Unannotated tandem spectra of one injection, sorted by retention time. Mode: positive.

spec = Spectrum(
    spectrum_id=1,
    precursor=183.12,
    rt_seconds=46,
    peak_list={95.0390: 6, 102.1327: 5, 105.0025: 38, 123.0571: 14, 126.9723: 16, 137.0120: 8, 138.0175: 7, 147.0110: 6, 154.9780: 100, 156.0471: 5, 165.1028: 58}
)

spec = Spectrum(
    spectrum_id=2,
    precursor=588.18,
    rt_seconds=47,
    peak_list={251.1284: 7, 278.3197: 11, 305.1953: 100, 311.2560: 10, 343.7425: 5, 347.6520: 10, 409.4070: 9, 421.2957: 9, 427.2716: 18, 429.7060: 6, 440.2568: 4, 445.7013: 5, 465.3423: 30, 487.0090: 8, 513.1510: 22, 524.5677: 13, 527.3186: 11, 528.4259: 27, 529.3417: 35, 551.6366: 7, 569.6013: 41, 570.4124: 5}
)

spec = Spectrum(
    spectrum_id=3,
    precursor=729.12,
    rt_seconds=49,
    peak_list={544.6161: 4, 545.5131: 16, 546.4796: 7, 617.7722: 5, 668.3063: 7, 669.4174: 100, 670.3839: 41, 712.1152: 6}
)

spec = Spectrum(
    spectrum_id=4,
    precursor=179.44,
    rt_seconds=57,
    peak_list={80.8888: 8, 95.0759: 6, 105.0445: 40, 119.1083: 12, 121.0416: 12, 151.1640: 12, 152.1141: 5, 161.0439: 100, 162.1100: 11, 163.1373: 8}
)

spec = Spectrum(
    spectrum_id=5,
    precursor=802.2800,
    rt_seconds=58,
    peak_list={463.0296: 11, 499.5262: 7, 565.2711: 7, 601.1075: 6, 618.0131: 29, 619.3429: 10, 646.6806: 15, 650.5009: 9, 660.6633: 7, 673.7974: 6, 678.7283: 9, 730.7610: 6, 733.9530: 5, 741.5908: 28, 742.3503: 100, 743.4010: 63, 744.2236: 40, 746.6221: 12, 766.3754: 9, 783.4763: 10, 793.5090: 7}
)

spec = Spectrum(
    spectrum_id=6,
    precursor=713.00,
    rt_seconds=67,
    peak_list={398.0406: 7, 442.3421: 12, 520.2380: 11, 531.5587: 12, 555.3066: 10, 560.4771: 8, 563.6418: 10, 565.6461: 14, 587.4860: 100, 588.6135: 77, 589.5729: 48, 590.5271: 7, 641.1735: 11, 651.2228: 11, 652.4507: 22, 653.4545: 65, 654.4459: 12, 655.4150: 14, 657.3629: 8, 676.4290: 9, 693.4727: 9, 694.1785: 16}
)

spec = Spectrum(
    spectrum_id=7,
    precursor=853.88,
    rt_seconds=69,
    peak_list={291.6927: 7, 498.3066: 6, 570.1625: 7, 572.2346: 6, 596.4586: 7, 669.5059: 11, 671.4289: 8, 690.2930: 6, 715.4218: 8, 729.7390: 8, 756.6405: 8, 757.2980: 6, 765.4216: 10, 767.4513: 13, 793.4092: 65, 794.4628: 39, 795.4302: 100, 807.8453: 8, 824.2150: 12, 825.3689: 12, 826.5110: 6, 835.4429: 14}
)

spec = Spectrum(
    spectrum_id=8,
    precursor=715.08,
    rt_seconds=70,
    peak_list={340.2500: 16, 437.4735: 22, 462.2041: 16, 471.3108: 17, 532.5765: 15, 533.6481: 84, 558.4879: 27, 589.6439: 88, 590.3936: 49, 591.3826: 22, 594.1598: 25, 622.8641: 17, 629.2744: 17, 654.3645: 48, 655.4247: 100, 656.3810: 46, 657.3950: 75, 670.3899: 33, 682.5441: 16, 684.8129: 12, 687.3828: 49, 696.8055: 22}
)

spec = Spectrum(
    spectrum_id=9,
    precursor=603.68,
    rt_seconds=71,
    peak_list={276.3030: 21, 287.0633: 26, 319.3452: 33, 321.1769: 19, 362.3581: 14, 393.2475: 13, 415.4993: 12, 447.4472: 16, 460.2572: 12, 465.3612: 19, 496.9893: 13, 507.9366: 31, 542.9304: 52, 543.5608: 100, 545.3293: 98, 546.6749: 13, 558.5790: 36, 559.5259: 37, 574.3290: 26, 584.4792: 22, 585.0891: 11, 586.5394: 19}
)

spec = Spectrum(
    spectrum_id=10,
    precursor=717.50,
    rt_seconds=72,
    peak_list={435.0834: 33, 445.2748: 19, 471.6683: 21, 515.3588: 14, 533.3510: 14, 577.4446: 39, 591.3232: 46, 592.5624: 24, 593.5297: 29, 634.3372: 27, 641.2612: 14, 642.2030: 23, 643.8608: 12, 657.3765: 100, 658.4941: 51, 659.3585: 70, 659.9747: 12, 672.1881: 17, 685.3271: 23, 688.6710: 16, 698.5784: 44, 699.9762: 20}
)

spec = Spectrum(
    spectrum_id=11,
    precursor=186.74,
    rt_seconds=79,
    peak_list={145.0403: 4, 151.1460: 8, 154.9833: 16, 169.0251: 100}
)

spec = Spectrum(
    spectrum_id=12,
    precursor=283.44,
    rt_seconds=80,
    peak_list={125.9751: 6, 158.0754: 57, 207.2183: 8, 209.0379: 27, 237.0054: 100, 238.0039: 6, 251.1496: 29, 253.0929: 42, 255.0735: 30, 265.2111: 6}
)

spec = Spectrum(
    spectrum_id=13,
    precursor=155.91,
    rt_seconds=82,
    peak_list={81.0596: 6, 93.0941: 12, 95.1014: 13, 96.1208: 4, 97.0981: 13, 99.0634: 6, 109.0047: 50, 110.1224: 6, 119.0464: 20, 127.0745: 11, 137.0006: 100, 138.0921: 20}
)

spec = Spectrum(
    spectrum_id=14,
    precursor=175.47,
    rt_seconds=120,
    peak_list={60.9634: 5, 74.9048: 4, 81.0393: 5, 87.0585: 8, 101.1005: 28, 105.0758: 10, 113.1482: 8, 114.9861: 10, 119.0069: 35, 128.9780: 100, 129.9661: 10, 130.9833: 42, 133.0597: 39, 139.0966: 5, 142.9702: 57, 147.1017: 10, 147.9964: 18, 157.1676: 57, 158.0970: 45, 159.1371: 41}
)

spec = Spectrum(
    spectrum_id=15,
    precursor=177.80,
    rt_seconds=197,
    peak_list={81.0178: 11, 88.9013: 51, 95.0238: 26, 100.9432: 6, 107.0690: 30, 109.0611: 7, 121.0255: 100, 122.1147: 11, 135.0953: 27, 136.1396: 4, 149.0913: 96, 150.1734: 13, 159.0621: 34, 159.9629: 12, 161.0998: 6}
)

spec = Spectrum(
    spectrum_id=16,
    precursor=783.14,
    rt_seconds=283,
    peak_list={599.5223: 24, 600.5484: 9, 723.3928: 100, 724.5074: 41}
)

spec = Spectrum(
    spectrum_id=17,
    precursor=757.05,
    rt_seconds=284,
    peak_list={573.5146: 20, 574.6161: 8, 697.4150: 100, 698.4520: 30}
)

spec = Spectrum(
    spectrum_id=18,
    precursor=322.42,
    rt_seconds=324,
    peak_list={100.0964: 20, 119.1371: 12, 123.1060: 17, 157.0891: 20, 163.0473: 19, 168.1851: 24, 181.1960: 9, 187.2330: 19, 190.8375: 8, 197.1664: 6, 205.1659: 37, 237.0724: 4, 265.2580: 32, 276.3196: 67, 278.9808: 13, 303.3072: 12, 305.1210: 100}
)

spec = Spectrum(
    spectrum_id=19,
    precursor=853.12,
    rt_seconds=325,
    peak_list={545.2898: 15, 560.5290: 18, 598.7177: 27, 655.0969: 15, 656.5974: 11, 713.3437: 14, 727.6569: 14, 729.4718: 27, 740.5360: 12, 753.3566: 13, 780.5707: 13, 790.6838: 32, 792.0475: 18, 793.6356: 100, 794.5884: 17, 795.3082: 14, 806.2666: 23, 807.2837: 18, 824.4716: 27, 826.4504: 17, 834.8546: 15, 835.9078: 16}
)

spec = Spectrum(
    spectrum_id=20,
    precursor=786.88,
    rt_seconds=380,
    peak_list={501.2723: 5, 529.3282: 5, 602.5420: 13, 603.5199: 7, 661.4848: 4, 725.6199: 19, 726.4554: 100, 727.4288: 35, 728.4591: 8, 742.3832: 10, 743.4348: 6}
)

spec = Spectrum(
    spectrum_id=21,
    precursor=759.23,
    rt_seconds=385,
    peak_list={574.7379: 4, 575.5184: 15, 634.5353: 12, 635.5598: 4, 698.6998: 26, 699.4884: 100, 700.4657: 16}
)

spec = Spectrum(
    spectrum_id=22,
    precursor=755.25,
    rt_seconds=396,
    peak_list={571.5009: 22, 572.5010: 11, 631.5298: 6, 695.4370: 100, 696.5312: 32}
)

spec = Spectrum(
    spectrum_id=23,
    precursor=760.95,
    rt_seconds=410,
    peak_list={478.3701: 6, 576.4978: 16, 577.5294: 9, 635.4998: 12, 636.3933: 4, 673.3696: 5, 699.7009: 21, 700.4854: 100, 701.4465: 49, 702.4192: 6, 717.4645: 10}
)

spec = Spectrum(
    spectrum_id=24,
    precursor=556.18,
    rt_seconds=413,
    peak_list={305.2511: 4, 430.2068: 5, 451.2474: 15, 452.2222: 6, 483.2446: 5, 527.2032: 100, 528.2090: 29, 529.1882: 5}
)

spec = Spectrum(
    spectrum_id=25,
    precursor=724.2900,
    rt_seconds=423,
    peak_list={577.5845: 14, 578.5744: 5, 598.7478: 8, 599.5385: 100, 600.5604: 21, 665.3687: 4}
)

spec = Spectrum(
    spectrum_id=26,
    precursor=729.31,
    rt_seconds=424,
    peak_list={545.4482: 16, 546.4785: 16, 603.4320: 5, 605.5240: 6, 624.3120: 10, 625.3861: 5, 654.2452: 10, 655.2698: 10, 656.2970: 8, 669.4366: 100, 670.4151: 90, 671.5020: 11, 700.3236: 28, 701.2534: 18, 702.4315: 7}
)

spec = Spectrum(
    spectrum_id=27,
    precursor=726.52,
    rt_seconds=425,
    peak_list={373.2800: 9, 430.0892: 5, 509.3170: 7, 542.5588: 8, 555.3701: 6, 601.5565: 44, 602.4420: 6, 607.3529: 5, 609.3140: 6, 623.2990: 16, 653.2709: 26, 655.3719: 7, 666.4638: 100, 667.3744: 9, 698.5190: 10, 699.4042: 55, 707.3539: 5}
)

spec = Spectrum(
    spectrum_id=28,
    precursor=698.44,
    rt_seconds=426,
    peak_list={415.3102: 6, 515.4939: 6, 551.6039: 27, 552.6049: 10, 572.4111: 10, 573.4723: 100, 574.4807: 35, 575.6021: 5, 638.3195: 9, 639.3531: 33, 640.3665: 6}
)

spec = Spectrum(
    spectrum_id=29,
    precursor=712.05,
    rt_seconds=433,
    peak_list={437.4113: 34, 454.2395: 34, 527.3513: 24, 564.6516: 15, 565.6069: 24, 566.5947: 16, 586.5093: 56, 587.5061: 100, 588.5323: 44, 608.4159: 15, 639.5714: 26, 651.3594: 63, 652.3806: 39, 653.3801: 100, 666.3029: 13, 667.4555: 35, 682.2458: 59, 683.2368: 13, 684.3483: 19, 692.6302: 29, 693.4409: 13, 694.6918: 27}
)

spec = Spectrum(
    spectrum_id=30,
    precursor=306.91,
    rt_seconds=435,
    peak_list={137.0886: 7, 236.7854: 5, 259.2569: 4, 260.1512: 8, 261.1165: 6, 262.2990: 5, 277.1664: 15, 278.1552: 100, 279.1529: 14}
)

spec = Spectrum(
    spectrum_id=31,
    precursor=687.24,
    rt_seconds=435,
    peak_list={346.3702: 36, 405.2411: 82, 505.3779: 43, 545.8016: 100, 555.0797: 37, 559.5486: 52, 625.4601: 46, 627.3361: 97, 628.6010: 93, 629.3732: 87, 630.3182: 36, 640.1813: 37, 642.3182: 67, 646.5284: 76, 649.0712: 74, 656.5315: 36, 657.4492: 63, 660.3093: 43, 668.4330: 36, 669.3638: 79, 670.5386: 71, 679.7670: 53}
)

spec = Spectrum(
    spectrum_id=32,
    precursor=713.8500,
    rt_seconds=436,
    peak_list={430.2906: 8, 463.4480: 5, 529.3985: 17, 530.5043: 6, 555.3420: 5, 587.4744: 10, 588.4927: 51, 589.4817: 35, 640.3589: 6, 652.8136: 12, 653.4159: 100, 654.4384: 25, 655.4330: 7, 666.3277: 9, 667.3064: 7, 668.4633: 8, 669.4423: 6, 670.3393: 5, 684.4346: 8, 685.3040: 9, 694.4118: 10, 695.3851: 10}
)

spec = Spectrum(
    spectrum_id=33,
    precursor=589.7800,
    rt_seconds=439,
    peak_list={447.4553: 5, 461.3455: 4, 463.2973: 8, 465.2614: 6, 479.4155: 12, 522.2308: 7, 529.3958: 10, 530.2419: 6, 531.1763: 18, 532.1550: 6, 544.3469: 100, 546.6381: 6, 557.4946: 5, 571.6773: 6}
)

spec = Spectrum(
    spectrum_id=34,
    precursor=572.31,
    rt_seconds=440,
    peak_list={304.9064: 10, 367.1336: 7, 389.3229: 7, 447.4370: 23, 482.0394: 5, 501.1303: 8, 503.0596: 7, 510.1622: 7, 511.1478: 12, 512.0812: 14, 513.2831: 100, 514.0231: 10, 515.0256: 10, 525.1976: 9, 526.2773: 6, 527.8542: 10, 529.2594: 9, 535.8908: 7, 543.2867: 11, 553.1586: 5, 553.7741: 12, 554.9303: 10}
)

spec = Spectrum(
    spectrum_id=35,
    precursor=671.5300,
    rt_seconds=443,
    peak_list={489.2581: 17, 545.5200: 4, 546.4170: 25, 547.5333: 16, 556.1191: 6, 611.3656: 23, 612.5278: 23, 613.3688: 100, 652.3599: 4}
)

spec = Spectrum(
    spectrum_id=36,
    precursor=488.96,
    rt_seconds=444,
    peak_list={259.1978: 17, 341.2841: 16, 342.1155: 61, 343.0781: 16, 362.3782: 14, 364.4204: 14, 377.1515: 18, 378.0310: 39, 391.1991: 17, 399.2161: 21, 406.9147: 23, 414.3860: 15, 420.2010: 22, 427.0052: 15, 429.1817: 100, 430.0286: 63, 431.0707: 50, 444.3210: 29, 451.8978: 17, 456.2813: 15, 470.2642: 90, 471.3112: 70}
)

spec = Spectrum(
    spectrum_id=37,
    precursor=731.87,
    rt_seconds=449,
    peak_list={463.3375: 6, 542.0164: 7, 547.4477: 12, 548.4882: 10, 549.5352: 18, 606.4860: 9, 607.4829: 24, 608.4554: 11, 633.5609: 10, 634.6252: 6, 645.4211: 6, 671.2966: 100, 672.3970: 54, 673.3752: 77, 685.4148: 6, 686.4602: 6, 687.4918: 6, 688.5049: 6, 713.2587: 8, 714.5424: 17}
)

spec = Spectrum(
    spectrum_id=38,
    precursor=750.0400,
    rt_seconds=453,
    peak_list={463.3611: 46, 464.3450: 41, 465.4151: 21, 466.4524: 17, 492.7101: 10, 493.8145: 4, 557.9523: 15, 559.0815: 5, 603.5754: 9, 624.9951: 22, 625.6021: 100, 626.7136: 27, 648.5054: 4, 688.7588: 6, 691.3582: 10, 703.9721: 5, 704.8523: 7, 705.5099: 28, 706.9268: 5, 730.9028: 10, 731.7560: 12, 732.7008: 8}
)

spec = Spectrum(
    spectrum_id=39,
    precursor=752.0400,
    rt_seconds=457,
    peak_list={445.1862: 8, 466.2636: 7, 469.2784: 8, 501.1770: 9, 547.5300: 7, 569.6686: 20, 605.6086: 17, 626.5215: 17, 627.5000: 100, 628.6072: 39, 676.1757: 8, 691.6183: 14, 692.3510: 8, 693.0905: 25, 693.7416: 35, 696.9338: 7, 706.4749: 12, 707.5974: 10, 708.6019: 14, 709.5685: 21, 725.1949: 8, 733.5392: 22}
)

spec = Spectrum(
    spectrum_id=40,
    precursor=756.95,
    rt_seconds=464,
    peak_list={389.1332: 5, 551.8059: 4, 573.5908: 17, 574.6327: 8, 696.8881: 26, 697.5564: 100, 698.5123: 26}
)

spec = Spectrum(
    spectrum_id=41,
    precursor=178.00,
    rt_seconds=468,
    peak_list={80.9960: 10, 88.9546: 8, 94.9476: 18, 107.0427: 29, 109.0482: 4, 121.0936: 65, 122.1031: 9, 133.0022: 4, 135.1443: 20, 136.1084: 4, 148.9645: 100, 150.0395: 12, 159.0934: 30, 161.0808: 7}
)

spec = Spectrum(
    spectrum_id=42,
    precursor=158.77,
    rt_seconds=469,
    peak_list={53.9311: 11, 81.8941: 30, 102.0047: 9, 103.0907: 6, 129.9529: 100, 131.0524: 6, 139.9184: 4, 141.0827: 10}
)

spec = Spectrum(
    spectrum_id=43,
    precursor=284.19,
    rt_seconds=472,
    peak_list={85.1039: 15, 89.0509: 10, 95.1045: 12, 125.0612: 11, 137.1524: 14, 167.0472: 31, 169.1163: 11, 170.8463: 13, 183.0239: 14, 187.0506: 18, 193.1395: 13, 212.0414: 39, 224.1335: 10, 225.0046: 13, 237.1400: 17, 238.2451: 10, 241.2548: 16, 251.2109: 48, 253.0591: 52, 265.1508: 29, 266.3163: 64, 267.2233: 100}
)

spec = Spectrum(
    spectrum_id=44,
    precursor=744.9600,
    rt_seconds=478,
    peak_list={287.0880: 7, 554.9595: 11, 560.6899: 12, 561.5665: 9, 619.5671: 7, 653.7861: 5, 657.4277: 12, 683.7640: 32, 684.4615: 100, 685.3666: 85, 686.1876: 10, 700.2906: 8, 701.5095: 11, 725.5828: 5, 726.2616: 8}
)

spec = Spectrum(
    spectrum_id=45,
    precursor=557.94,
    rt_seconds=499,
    peak_list={367.0100: 5, 433.3830: 6, 452.2489: 11, 466.2967: 4, 484.2944: 7, 495.3299: 6, 496.1690: 5, 497.2325: 7, 498.9782: 4, 500.0737: 4, 527.1513: 9, 528.2043: 100, 529.2065: 25, 530.1273: 5, 538.6381: 5, 539.6431: 7}
)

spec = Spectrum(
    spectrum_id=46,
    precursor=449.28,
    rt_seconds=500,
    peak_list={170.0849: 11, 199.0076: 11, 280.2568: 31, 294.1922: 15, 317.9105: 11, 324.2469: 10, 332.9395: 11, 336.1000: 11, 337.2087: 8, 375.1971: 10, 388.1295: 31, 389.2208: 65, 390.1745: 51, 391.0348: 49, 391.6714: 100, 402.0572: 11, 404.1673: 18, 405.2996: 15, 413.0985: 9, 429.9963: 28, 431.0732: 41, 432.1827: 12}
)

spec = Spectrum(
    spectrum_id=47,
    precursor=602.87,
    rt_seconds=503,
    peak_list={283.2532: 15, 293.2858: 12, 320.3618: 13, 477.0005: 37, 485.2516: 23, 486.9500: 18, 534.4132: 69, 542.5771: 16, 543.4697: 100, 544.4312: 65, 545.6740: 19, 556.2744: 70, 557.4192: 29, 558.8362: 42, 571.7842: 13, 577.5974: 68, 578.3502: 59, 582.9221: 79, 583.5770: 20, 584.2529: 32, 585.5707: 29, 593.3669: 14}
)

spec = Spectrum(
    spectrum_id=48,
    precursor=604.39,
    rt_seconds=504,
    peak_list={247.0627: 8, 293.3510: 12, 321.3385: 11, 339.3195: 9, 479.5481: 11, 480.3456: 9, 486.8940: 9, 487.7745: 13, 492.3916: 22, 493.3473: 30, 535.4036: 19, 543.3036: 18, 544.4635: 55, 545.4152: 66, 546.4492: 27, 556.3696: 13, 557.3107: 100, 558.4465: 90, 560.3085: 17, 576.4222: 9, 585.5248: 24, 586.5766: 18}
)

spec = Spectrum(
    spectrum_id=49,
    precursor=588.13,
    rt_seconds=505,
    peak_list={293.2401: 19, 321.0369: 14, 463.3216: 53, 470.2305: 21, 476.1333: 15, 489.4968: 14, 501.3987: 17, 511.0978: 15, 512.9802: 15, 518.8879: 14, 520.0127: 17, 525.9889: 14, 526.9878: 55, 528.2528: 100, 529.2689: 63, 529.9557: 36, 541.3577: 30, 543.4249: 24, 551.0122: 19, 552.0466: 16, 569.2406: 49, 570.2496: 32}
)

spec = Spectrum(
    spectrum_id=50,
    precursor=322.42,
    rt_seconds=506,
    peak_list={104.0523: 37, 140.1136: 39, 165.0269: 29, 176.1263: 100, 181.0851: 18, 186.1327: 20, 205.0206: 21, 206.0968: 20, 211.0409: 22, 231.0548: 26, 261.1595: 22, 262.1024: 31, 263.0883: 88, 264.0852: 19, 265.1279: 21, 276.9680: 44, 277.9521: 25, 279.0390: 23, 291.3431: 19, 293.0001: 18, 304.2752: 96, 305.0376: 88}
)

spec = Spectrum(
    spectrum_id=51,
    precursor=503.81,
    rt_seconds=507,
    peak_list={280.1438: 20, 356.0026: 77, 357.0690: 11, 358.0695: 12, 362.0832: 8, 377.2538: 7, 378.2708: 11, 379.2479: 22, 380.2270: 10, 391.0823: 30, 392.1910: 21, 435.0698: 9, 436.0495: 6, 443.2757: 100, 444.2909: 36, 445.1881: 74, 457.3508: 10, 458.2452: 7, 459.2397: 16, 460.1649: 15, 485.3066: 32, 486.5200: 30}
)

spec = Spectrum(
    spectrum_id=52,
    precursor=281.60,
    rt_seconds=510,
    peak_list={104.0482: 40, 105.0958: 66, 170.0181: 6, 221.0384: 58, 222.0396: 100, 223.1084: 12, 262.9808: 6, 264.1823: 6}
)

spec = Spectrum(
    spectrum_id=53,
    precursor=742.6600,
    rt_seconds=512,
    peak_list={437.3069: 4, 558.4838: 8, 559.5774: 11, 617.5832: 30, 618.5517: 5, 673.6145: 4, 682.3953: 100, 683.4498: 78, 698.4691: 13, 723.4166: 5}
)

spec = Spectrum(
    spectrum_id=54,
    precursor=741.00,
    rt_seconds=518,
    peak_list={557.5858: 8, 558.5662: 4, 615.5901: 100, 616.5729: 54, 617.5540: 18, 680.3801: 15, 681.4323: 62, 682.4859: 29, 697.3832: 9, 722.5936: 6}
)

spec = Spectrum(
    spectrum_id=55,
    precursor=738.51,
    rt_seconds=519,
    peak_list={481.4586: 4, 547.0729: 5, 554.5720: 5, 555.5502: 4, 590.2782: 5, 591.1855: 8, 613.5251: 100, 614.5648: 16, 621.7756: 7, 625.9831: 5, 663.9662: 4, 670.0081: 4, 677.2993: 5, 678.3566: 25, 679.4679: 35, 693.2773: 4, 694.3077: 7, 695.4790: 6, 701.8508: 6, 719.4790: 10, 720.5233: 7}
)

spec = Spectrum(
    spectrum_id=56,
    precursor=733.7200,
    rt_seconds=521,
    peak_list={587.2911: 8, 620.3062: 7, 621.0029: 15, 634.5288: 9, 642.9205: 8, 645.2894: 15, 664.8007: 17, 665.8184: 7, 672.5238: 11, 673.3617: 100, 674.2815: 26, 674.9192: 29, 676.0659: 14, 686.6918: 14, 688.8168: 7, 689.5285: 13, 690.5766: 7, 696.9346: 9, 700.4629: 9, 714.6725: 19, 715.3561: 9, 716.2061: 11}
)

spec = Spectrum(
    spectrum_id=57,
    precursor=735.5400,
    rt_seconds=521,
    peak_list={478.3354: 16, 479.3971: 28, 480.3737: 17, 551.4078: 14, 611.5646: 35, 623.0093: 21, 624.0293: 14, 637.7045: 15, 647.3616: 37, 648.4001: 14, 666.0266: 16, 666.8982: 21, 667.8268: 15, 674.4958: 24, 675.3981: 100, 676.4282: 58, 677.3513: 24, 689.1512: 20, 690.2160: 21, 691.4198: 33, 716.3125: 47, 717.2922: 39}
)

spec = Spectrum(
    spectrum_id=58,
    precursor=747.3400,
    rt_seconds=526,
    peak_list={463.2556: 96, 464.3242: 32, 465.2731: 38, 490.1800: 9, 555.1282: 12, 600.6198: 7, 601.5132: 7, 622.4576: 71, 623.5043: 100, 649.3669: 14, 678.5715: 9, 686.2549: 7, 687.3242: 47, 688.3566: 25, 689.3520: 21, 702.2625: 13, 703.4277: 31, 704.3955: 12, 705.2759: 9, 728.2412: 16, 729.6438: 15, 730.7125: 6}
)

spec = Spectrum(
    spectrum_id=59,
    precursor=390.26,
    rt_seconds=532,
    peak_list={164.9955: 4, 200.0920: 23, 214.0517: 9, 218.0456: 6, 226.9265: 5, 258.2146: 6, 264.1211: 100, 265.2178: 16, 289.0436: 23, 322.7885: 8, 330.1937: 7, 331.1818: 6, 345.0872: 12, 350.8501: 16, 359.1278: 5, 361.3642: 10, 371.2105: 21, 372.2593: 6, 373.0947: 5}
)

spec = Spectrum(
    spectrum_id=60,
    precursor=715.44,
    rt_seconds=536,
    peak_list={437.3596: 14, 531.4189: 15, 532.4582: 9, 533.4882: 18, 567.0876: 6, 568.2601: 11, 569.0283: 21, 590.4409: 26, 591.5123: 21, 592.5781: 8, 601.9664: 11, 603.9819: 6, 654.1554: 6, 655.3409: 100, 656.3669: 57, 657.3087: 96, 669.1945: 7, 669.9714: 9, 695.9668: 9, 696.5904: 9, 697.3634: 14, 698.1389: 21}
)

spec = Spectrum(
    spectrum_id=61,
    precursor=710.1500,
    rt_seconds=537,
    peak_list={520.0137: 29, 527.3711: 22, 562.0846: 19, 563.4940: 100, 564.5564: 24, 584.4108: 26, 585.5132: 81, 586.4608: 52, 587.4955: 84, 649.3159: 51, 650.2753: 34, 651.2866: 62, 652.3550: 24, 664.1525: 17, 665.2032: 31, 666.0397: 21, 667.0833: 17, 670.9591: 17, 690.5667: 17, 691.5352: 50, 692.6808: 47, 693.7141: 16}
)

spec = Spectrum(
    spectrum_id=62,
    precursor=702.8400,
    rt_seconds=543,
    peak_list={518.4847: 9, 519.4517: 15, 577.4847: 8, 590.3148: 6, 641.5850: 14, 642.4193: 98, 643.3781: 100, 644.3652: 14, 659.4802: 5, 683.5317: 6, 684.4432: 4}
)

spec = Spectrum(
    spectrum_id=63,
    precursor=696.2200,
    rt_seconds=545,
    peak_list={330.2097: 9, 389.2081: 22, 413.3090: 12, 415.3690: 6, 513.5257: 7, 549.5783: 12, 550.4681: 5, 551.6261: 12, 570.6960: 14, 571.4954: 100, 572.4973: 37, 573.4987: 46, 609.4145: 8, 635.4508: 7, 636.4825: 6, 637.3253: 18, 638.4871: 8, 651.4854: 5, 664.4416: 4, 678.4057: 8}
)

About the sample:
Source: Mus musculus
MS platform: LTQ FT
Preparation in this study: Tissue sections analysed by nanospray desorption electrospray ionization (nanoDESI) on LTQ FT with data-dependent acquisition; various spray solvents (methanol, acetonitrile, acetone, ethyl acetate) and m/z ranges.
Sample: material: limb tissue section
Data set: mouse embryo tissue section nanoDESI data dependent collection
